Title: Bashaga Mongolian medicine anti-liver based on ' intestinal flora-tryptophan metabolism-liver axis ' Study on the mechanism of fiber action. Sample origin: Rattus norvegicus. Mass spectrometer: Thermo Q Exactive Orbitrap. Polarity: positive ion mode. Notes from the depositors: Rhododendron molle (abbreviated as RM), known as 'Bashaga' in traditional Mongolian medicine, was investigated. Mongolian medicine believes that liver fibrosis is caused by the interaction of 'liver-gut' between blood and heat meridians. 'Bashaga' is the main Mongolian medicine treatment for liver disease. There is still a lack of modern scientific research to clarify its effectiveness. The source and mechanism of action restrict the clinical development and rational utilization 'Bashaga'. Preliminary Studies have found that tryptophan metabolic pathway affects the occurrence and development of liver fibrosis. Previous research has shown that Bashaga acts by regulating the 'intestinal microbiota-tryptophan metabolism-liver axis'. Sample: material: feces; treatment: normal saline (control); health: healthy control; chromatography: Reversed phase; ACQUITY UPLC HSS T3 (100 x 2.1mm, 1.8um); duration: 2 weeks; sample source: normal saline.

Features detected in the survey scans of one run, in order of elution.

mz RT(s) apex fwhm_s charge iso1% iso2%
219.175 664 1.3e6 8 - - -
205.195 664 1.2e6 8 - - -
441.373 664 1.2e6 25 - - -
163.148 664 1.1e6 8 - - -
245.226 664 1.1e6 8 - - -
643.490 664 1.0e6 49 - - -
161.133 664 8.9e5 8 - - -
709.523 664 8.3e5 10 - - -
675.481 664 7.7e5 34 - - -
261.222 664 7.5e5 8 - - -
475.341 664 7.1e5 17 - - -
147.117 664 6.9e5 6 - - -
149.133 664 6.5e5 10 - - -
135.117 664 5.8e5 6 - - -
207.175 664 5.7e5 8 - - -
661.465 664 4.9e5 15 - - -
571.398 664 4.8e5 21 - - -
123.117 664 4.8e5 13 - - -
566.881 664 4.2e5 11 - - -
504.442 664 3.4e5 15 - - -
805.484 664 2.5e5 66 - - -
754.531 666 2.2e6 6 - - -
803.513 666 2.1e6 8 - - -
580.351 666 1.9e6 8 2 60 -
759.487 666 1.6e6 8 - - -
643.455 666 1.2e6 34 - - -
498.364 666 1.1e6 13 - - -
391.342 666 1.1e6 6 - - -
347.316 666 9.8e5 6 - - -
544.869 666 5.9e5 10 - - -
611.429 666 3.8e5 15 - - -
165.114 666 3.0e5 15 - - -
445.332 668 2.2e6 8 - - -
200.228 668 1.9e6 55 - - -
413.324 668 1.5e6 8 - - -
408.369 668 1.2e6 8 - - -
429.337 668 1.2e6 8 - - -
500.843 668 1.2e6 8 2 44 -
383.342 668 1.1e6 23 - - -
522.856 668 1.0e6 10 2 67 -
130.154 668 9.1e5 38 - - -
481.307 668 7.3e5 13 - - -
661.407 668 7.1e5 13 - - -
427.322 668 5.8e5 8 - - -
503.320 668 4.8e5 8 - - -
693.476 668 3.6e5 19 - - -
200.256 668 3.6e5 23 - - -
775.437 668 2.7e5 72 - - -
270.331 668 2.3e5 45 - - -
514.814 670 2.2e6 6 - - -
890.641 670 2.0e6 6 - - -
200.247 670 1.9e6 105 - - -
577.411 670 1.9e6 8 - - -
371.102 670 1.4e6 6 - - -
554.176 670 9.9e5 8 - - -
423.362 670 7.2e5 19 - - -
649.450 670 2.8e5 15 - - -
864.624 670 2.4e5 28 - - -
579.889 672 1.2e6 8 - - -
492.299 672 1.1e6 8 - - -
513.338 672 8.0e5 17 - - -
165.091 672 5.5e5 6 - - -
631.455 672 3.5e5 23 - - -
640.514 672 2.7e5 21 - - -
808.017 672 2.6e5 11 - - -
295.227 672 2.4e5 21 - - -
557.876 674 1.5e6 8 - - -
395.221 674 1.1e6 8 - - -
396.348 674 6.6e5 11 - - -
520.509 674 6.5e5 23 1 38 -
309.242 674 5.9e5 23 - - -
538.520 674 5.1e5 21 - - -
111.067 674 4.3e5 36 - - -
515.354 674 2.7e5 11 - - -
568.567 674 2.6e5 13 - - -
626.447 674 2.5e5 19 - - -
362.306 676 2.2e6 9 - - -
354.300 676 1.1e6 9 - - -
110.522 676 9.7e5 9 - - -
354.337 676 9.3e5 9 - - -
647.486 678 2.0e6 19 1 36 -
714.536 678 1.9e6 6 - - -
642.530 678 3.4e5 15 - - -
297.242 678 3.4e5 13 - - -
403.358 681 2.3e6 6 - - -
391.336 681 2.2e6 9 1 27 -
219.175 681 2.2e6 11 - - -
491.837 681 2.0e6 13 - - -
177.164 681 2.0e6 15 - - -
259.206 681 2.0e6 9 - - -
691.548 681 1.8e6 17 - - -
578.512 681 1.7e6 13 1 35 -
697.449 681 1.7e6 9 1 55 -
692.494 681 1.6e6 9 - - -
327.268 681 1.3e6 6 - - -
175.148 681 1.3e6 13 - - -
560.502 681 1.2e6 11 - - -
215.180 681 1.2e6 6 - - -
163.148 681 6.7e5 9 - - -
159.117 681 5.4e5 6 - - -
135.117 681 5.2e5 13 - - -
673.466 681 3.8e5 38 - - -
921.613 683 1.9e6 9 1 48 -
613.444 683 1.7e6 13 1 51 -
483.382 683 1.6e6 9 - - -
626.484 683 1.6e6 6 1 28 -
413.342 683 1.6e6 13 - - -
384.347 683 1.5e6 15 1 30 -
453.334 683 7.0e5 11 - - -
644.458 683 5.6e5 34 - - -
689.496 683 4.9e5 13 - - -
628.464 683 4.3e5 21 - - -
601.445 683 3.4e5 19 - - -
561.397 683 2.7e5 57 - - -
572.365 683 2.5e5 17 - - -
380.210 685 1.5e6 11 - - -
440.326 685 1.2e6 11 - - -
455.314 685 9.6e5 13 - - -
573.413 685 8.7e5 17 1 41 -
371.241 685 8.1e5 15 - - -
382.205 685 6.4e5 6 - - -
625.444 685 6.0e5 36 - - -
490.390 685 4.2e5 11 - - -
584.501 685 4.1e5 11 - - -
629.475 685 3.8e5 34 - - -
470.276 685 3.7e5 72 - - -
533.421 685 3.4e5 47 - - -
573.452 685 3.4e5 17 - - -
584.423 685 3.4e5 17 - - -
473.309 685 3.4e5 13 - - -
679.503 685 3.2e5 13 - - -
676.484 685 3.2e5 23 - - -
573.317 685 3.0e5 11 - - -
210.157 685 2.8e5 30 - - -
674.468 685 2.7e5 32 - - -
172.153 685 2.7e5 11 - - -
513.420 685 2.5e5 26 - - -
596.493 685 2.5e5 15 - - -
969.737 685 2.4e5 13 - - -
205.086 685 2.1e5 32 - - -
307.227 685 2.0e5 23 - - -
638.500 685 2.0e5 34 - - -
469.330 687 2.1e6 9 - - -
455.335 687 2.0e6 11 - - -
429.374 687 1.1e6 11 - - -
385.383 687 9.9e5 26 1 24 -
439.358 687 8.5e5 13 - - -
587.410 687 8.0e5 17 1 37 -
479.350 687 7.3e5 15 - - -
283.263 687 6.9e5 6 - - -
430.377 687 5.6e5 17 - - -
357.148 687 4.4e5 17 - - -
430.341 687 4.2e5 11 - - -
200.218 687 3.5e5 40 - - -
126.067 687 3.1e5 28 - - -
498.328 687 2.8e5 36 - - -
235.169 687 2.3e5 24 - - -
442.125 687 1.6e5 21 - - -
745.507 689 2.0e6 6 1 40 -
625.504 689 5.5e5 17 - - -
435.324 689 3.9e5 11 - - -
383.331 689 3.7e5 13 - - -
125.091 689 2.3e5 36 - - -
341.230 689 2.2e5 15 - - -
429.320 689 2.0e5 13 - - -
359.203 689 1.8e5 21 - - -
646.504 689 1.8e5 11 - - -
701.481 691 2.0e6 6 - - -
613.480 691 1.1e6 15 1 41 -
573.488 691 4.1e5 15 - - -
591.498 691 2.7e5 13 - - -
210.998 691 2.0e5 26 - - -
410.312 691 1.9e5 36 - - -
645.413 693 1.2e6 17 1 41 -
595.491 693 5.6e5 21 - - -
415.358 693 5.1e5 13 - - -
369.352 693 4.3e5 11 - - -
584.562 693 3.5e5 19 - - -
360.228 693 3.0e5 32 - - -
284.295 696 1.7e6 9 - - -
569.403 698 2.2e6 9 - - -
432.369 698 1.6e6 6 - - -
309.279 698 1.2e6 9 - - -
415.342 698 7.1e5 6 - - -
261.222 698 4.0e5 6 - - -
777.576 698 3.7e5 45 - - -
853.881 698 3.5e5 15 - - -
389.249 698 2.1e5 32 - - -
107.967 700 2.1e6 55 - - -
279.232 700 1.4e6 38 - - -
417.300 700 1.3e6 11 - - -
617.475 700 1.2e6 9 1 39 -
165.091 700 8.2e5 9 - - -
334.310 700 6.0e5 6 - - -
393.298 700 4.5e5 15 - - -
381.352 700 4.3e5 19 - - -
593.478 700 4.0e5 32 1 43 -
441.332 700 3.6e5 28 - - -
158.097 700 2.4e5 32 - - -
506.494 700 1.9e5 11 - - -
671.525 700 1.8e5 11 - - -
524.504 700 1.7e5 11 - - -
383.368 702 1.3e6 19 1 30 -
350.342 702 7.4e5 6 - - -
577.483 702 4.1e5 11 - - -
440.228 702 4.0e5 45 - - -
690.405 702 2.2e5 19 - - -
659.354 702 1.9e5 30 - - -
115.965 702 1.7e5 23 - - -
310.311 704 5.6e5 9 - - -
854.133 704 2.8e5 23 - - -
187.127 704 2.5e5 43 - - -
216.233 704 2.1e5 28 - - -
848.630 704 1.8e5 9 - - -
296.150 704 1.7e5 13 - - -
202.238 704 1.3e5 41 - - -
443.352 706 1.0e6 24 - - -
483.345 706 6.6e5 9 - - -
442.302 706 4.4e5 57 - - -
130.167 706 3.1e5 58 - - -
200.266 706 2.8e5 38 - - -
833.478 706 2.6e5 13 - - -
200.206 706 2.5e5 19 - - -
840.611 706 2.5e5 15 - - -
123.941 706 2.0e5 28 - - -
158.154 706 2.0e5 36 - - -
454.342 708 2.2e6 11 1 35 -
413.342 708 1.9e6 11 - - -
469.330 708 1.9e6 9 1 39 -
414.348 708 9.2e5 13 - - -
429.337 708 7.0e5 15 - - -
112.520 708 6.9e5 19 - - -
684.203 708 2.8e5 55 - - -
443.808 708 2.5e5 43 - - -
316.183 708 2.2e5 19 - - -
452.395 708 2.1e5 21 - - -
603.499 708 1.8e5 23 - - -
130.154 711 1.0e6 41 - - -
189.164 711 5.9e5 17 - - -
587.467 711 5.6e5 38 1 55 -
625.444 711 3.9e5 60 1 48 -
313.274 711 2.8e5 19 - - -
443.297 711 2.5e5 17 - - -
182.009 711 2.0e5 19 - - -
570.423 711 1.7e5 26 - - -
627.496 711 1.3e5 26 - - -
256.264 713 1.7e6 8 - - -
399.326 713 8.1e5 11 - - -
649.501 713 5.9e5 8 - - -
600.415 713 4.9e5 11 - - -
545.324 713 4.3e5 13 - - -
631.359 713 3.9e5 38 - - -
200.258 713 1.9e5 19 - - -
295.227 713 1.7e5 43 - - -
541.387 713 1.7e5 11 - - -
610.184 715 6.2e5 23 1 63 33
679.510 715 4.7e5 15 - - -
203.180 715 4.6e5 15 - - -
369.327 715 4.4e5 13 - - -
291.232 715 3.5e5 11 - - -
205.195 715 2.9e5 19 - - -
716.370 715 2.8e5 28 - - -
461.790 715 2.6e5 17 - - -
603.462 715 2.3e5 36 - - -
123.117 715 2.3e5 23 - - -
184.014 715 2.3e5 19 - - -
417.746 715 2.1e5 21 - - -
121.065 715 2.1e5 51 - - -
856.863 715 2.0e5 17 - - -
401.342 717 1.6e6 13 - - -
537.396 717 1.1e6 19 1 30 -
653.533 717 8.6e5 13 1 50 -
177.164 717 6.8e5 11 - - -
149.133 717 5.6e5 17 - - -
488.447 717 5.5e5 6 - - -
217.196 717 5.3e5 13 - - -
383.331 717 5.0e5 6 - - -
245.226 717 4.0e5 11 - - -
163.148 717 3.0e5 17 - - -
231.211 717 2.9e5 6 - - -
109.102 717 2.5e5 17 - - -
144.139 717 2.3e5 30 - - -
432.769 717 2.0e5 34 - - -
445.277 717 2.0e5 21 - - -
671.486 717 1.8e5 28 - - -
431.352 719 5.1e5 15 - - -
135.117 719 4.0e5 19 - - -
345.706 719 2.0e5 17 - - -
638.535 719 1.8e5 30 - - -
191.179 721 3.3e5 23 - - -
259.242 721 2.9e5 15 - - -
219.211 721 2.9e5 23 - - -
652.515 721 2.0e5 19 - - -
298.310 723 1.9e6 7 - - -
647.486 723 6.4e5 23 1 62 -
620.490 723 2.0e5 21 - - -
307.227 723 1.7e5 23 - - -
515.413 723 1.6e5 13 - - -
645.413 725 6.2e5 47 1 50 -
409.383 725 3.2e5 43 - - -
941.617 725 2.8e5 19 - - -
100.957 725 2.6e5 26 - - -
175.955 725 1.9e5 13 - - -
605.422 728 4.8e5 32 1 48 -
855.373 728 3.8e5 15 - - -
211.010 728 2.2e5 45 - - -
425.305 730 1.9e6 6 1 25 -
447.288 730 1.9e6 6 - - -
108.518 730 3.6e5 19 - - -
208.021 730 3.3e5 60 - - -
640.457 730 3.2e5 15 - - -
465.821 730 2.6e5 17 - - -
111.017 730 1.9e5 24 - - -
113.017 732 1.9e6 43 - - -
226.012 732 1.4e6 21 - - -
554.391 732 1.1e6 6 - - -
228.008 732 6.5e5 17 - - -
165.991 732 5.2e5 38 - - -
142.984 732 5.2e5 24 - - -
182.023 732 4.7e5 38 - - -
185.989 732 3.8e5 24 - - -
185.008 732 3.4e5 51 - - -
417.244 732 3.0e5 51 - - -
655.454 732 2.8e5 38 - - -
140.996 734 1.1e6 21 - - -
132.035 734 9.8e5 17 - - -
112.520 734 9.7e5 51 - - -
182.018 734 5.2e5 55 - - -
142.991 734 5.1e5 24 - - -
432.267 734 4.1e5 15 - - -
184.018 734 2.5e5 21 - - -
856.359 734 2.3e5 13 - - -
487.834 734 2.2e5 19 - - -
167.987 734 1.9e5 41 - - -
395.367 734 1.3e5 21 - - -
425.378 736 1.8e6 9 1 29 -
120.026 736 1.5e6 58 - - -
628.195 736 1.2e6 9 1 54 -
243.003 736 1.0e6 45 - - -
201.236 736 9.6e5 126 - - -
200.222 736 5.6e5 38 - - -
244.998 736 4.7e5 43 - - -
644.422 736 3.5e5 13 - - -
112.024 736 2.2e5 15 - - -
355.246 736 2.1e5 36 - - -
200.228 738 2.1e6 106 - - -
403.357 738 9.3e5 6 - - -
425.340 738 6.8e5 6 - - -
462.463 738 5.2e5 21 - - -
617.475 738 4.5e5 28 - - -
658.473 738 3.2e5 41 - - -
257.115 738 2.9e5 19 - - -
804.603 738 2.9e5 17 - - -
624.520 738 2.8e5 26 - - -
103.956 738 2.7e5 17 - - -
907.258 738 2.6e5 15 - - -
146.154 738 2.5e5 11 - - -
465.165 738 2.4e5 26 - - -
721.577 738 2.3e5 55 - - -
674.468 738 2.3e5 26 - - -
123.941 738 2.2e5 34 - - -
143.959 738 2.1e5 17 - - -
181.950 738 2.1e5 34 - - -
443.299 738 2.0e5 13 - - -
263.237 740 1.7e6 6 - - -
397.383 740 1.0e6 28 1 31 -
584.421 740 7.1e5 9 - - -
133.033 740 4.1e5 30 - - -
723.537 740 3.0e5 13 - - -
782.566 740 3.0e5 19 - - -
617.278 740 2.7e5 23 - - -
331.268 740 2.0e5 25 - - -
114.017 743 5.6e5 36 - - -
553.390 745 1.2e6 11 - - -
401.342 745 8.4e5 8 - - -
531.408 745 6.8e5 9 - - -
409.347 745 4.8e5 9 - - -
149.931 745 2.2e5 19 - - -
165.091 747 2.1e6 8 - - -
312.326 747 1.5e6 6 - - -
485.360 747 7.2e5 6 - - -
628.551 747 7.0e5 6 - - -
145.981 747 3.6e5 36 - - -
626.483 747 2.8e5 36 - - -
205.969 747 2.3e5 13 - - -
132.102 747 2.2e5 28 - - -
629.476 749 2.2e6 43 1 45 -
589.483 749 1.9e6 26 1 35 -
559.518 749 6.6e5 17 1 34 -
110.522 749 6.2e5 9 - - -
639.459 749 2.5e5 13 - - -
360.228 749 2.3e5 17 - - -
584.422 751 1.0e6 8 - - -
657.470 751 5.6e5 49 - - -
615.496 751 5.3e5 15 1 45 -
583.415 751 5.2e5 21 - - -
620.524 751 5.0e5 28 - - -
537.536 751 4.9e5 19 - - -
325.938 751 4.5e5 30 - - -
855.122 751 4.4e5 11 - - -
